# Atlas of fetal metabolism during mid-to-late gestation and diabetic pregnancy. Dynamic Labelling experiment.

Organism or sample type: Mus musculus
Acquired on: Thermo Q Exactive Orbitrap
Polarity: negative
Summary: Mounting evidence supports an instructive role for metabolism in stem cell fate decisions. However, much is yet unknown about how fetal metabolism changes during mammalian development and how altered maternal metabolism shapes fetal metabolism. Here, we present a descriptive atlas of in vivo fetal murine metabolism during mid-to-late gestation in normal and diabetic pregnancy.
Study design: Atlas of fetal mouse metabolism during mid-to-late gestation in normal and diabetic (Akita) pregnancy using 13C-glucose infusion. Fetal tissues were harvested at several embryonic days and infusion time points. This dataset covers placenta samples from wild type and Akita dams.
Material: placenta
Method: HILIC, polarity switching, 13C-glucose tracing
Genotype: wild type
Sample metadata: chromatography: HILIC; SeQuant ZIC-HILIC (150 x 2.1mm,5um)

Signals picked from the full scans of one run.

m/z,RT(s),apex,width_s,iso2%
156.9252,597,3.3e4,16,-
240.8789,597,3.1e4,23,-
276.8461,597,2.7e4,16,-
576.1030,597,2.4e4,13,-
307.9843,597,2.2e4,23,-
662.1209,597,1.9e4,17,-
193.0249,597,1.7e4,20,-
116.9328,597,1.4e4,65,-
170.9953,600,2.1e5,112,-
224.9049,600,1.6e5,17,-
247.0558,600,1.5e5,10,-
139.0054,600,1.3e5,109,-
229.0452,600,1.2e5,10,-
205.0339,600,7.1e4,17,-
264.8977,600,5.7e4,13,-
273.0370,600,5.7e4,17,-
175.9971,600,5.2e4,14,-
243.0610,600,4.5e4,13,-
849.2455,600,2.2e4,24,-
282.0278,600,2.2e4,14,-
236.9105,600,2.0e4,23,-
208.9332,603,4.9e4,25,-
374.9845,603,3.0e4,14,-
286.9108,603,2.6e4,25,-
173.1279,603,2.6e4,14,-
210.9302,603,2.1e4,25,-
158.9425,607,4.2e4,174,-
240.8882,607,2.5e4,41,-
286.0120,607,2.0e4,171,-
131.0347,607,1.8e4,88,-
216.9271,607,1.4e4,48,-
234.9200,607,1.3e4,25,-
320.8735,607,1.1e4,21,-
220.8858,607,1.1e4,28,-
352.0188,607,9.7e3,25,-
162.9588,610,1.9e5,31,-
224.9144,610,9.8e4,38,-
196.0271,610,5.1e4,14,-
463.9645,610,5.0e4,18,-
264.9072,610,4.5e4,38,-
166.9735,610,4.1e4,45,-
198.9351,610,3.0e4,168,-
929.2958,610,2.3e4,35,-
280.8810,610,2.0e4,154,-
238.9278,610,2.0e4,38,-
196.9273,610,1.7e4,164,-
300.8835,610,1.6e4,82,-
440.8581,610,1.2e4,28,-
386.8451,610,1.1e4,21,-
330.8788,610,1.1e4,28,-
307.1498,610,1.1e4,28,-
436.8427,610,1.1e4,28,-
201.9848,610,1.0e4,25,-
198.9164,610,9.7e3,21,-
209.0893,610,8.7e3,21,-
336.0146,614,1.9e5,18,-
232.9233,614,1.3e5,31,-
275.0163,614,6.4e4,21,-
173.9559,614,5.7e4,31,-
166.0164,614,4.8e4,21,-
174.9532,614,3.8e4,31,-
357.9964,614,3.2e4,18,-
156.9426,614,2.8e4,28,-
267.9568,614,1.3e4,28,-
527.9677,614,9.4e3,14,-
310.9008,614,9.1e3,18,-
386.1805,614,8.0e3,21,-
154.0494,614,7.8e3,71,-
648.0308,618,7.2e4,17,-
989.3162,618,6.4e4,25,-
155.9453,618,4.1e4,31,-
293.0438,618,4.0e4,14,-
625.1833,618,3.4e4,14,-
273.0006,618,2.2e4,14,-
292.8902,618,1.7e4,31,-
207.9356,618,8.8e3,24,-
610.0871,621,1.8e5,17,-
626.0490,621,1.5e5,17,-
607.0771,621,1.3e5,17,22
362.0492,621,1.3e5,17,-
304.5401,621,5.6e4,17,-
220.5035,621,4.6e4,17,-
303.0351,621,4.6e4,17,-
371.5365,621,3.9e4,17,-
670.0125,621,3.3e4,17,-
744.0809,621,3.3e4,13,-
234.9126,621,2.1e4,20,-
166.0595,621,2.1e4,120,-
150.0404,621,1.7e4,14,-
583.9558,621,1.6e4,13,-
167.9428,621,1.3e4,28,-
201.0758,621,1.2e4,31,-
294.1778,621,1.0e4,35,-
137.0228,621,1.0e4,28,-
136.0388,621,8.1e3,14,-
463.9967,624,1.6e5,17,-
504.9410,624,1.5e5,17,-
272.8821,624,1.1e5,21,-
195.9044,624,1.1e5,24,-
290.9665,624,9.5e4,21,-
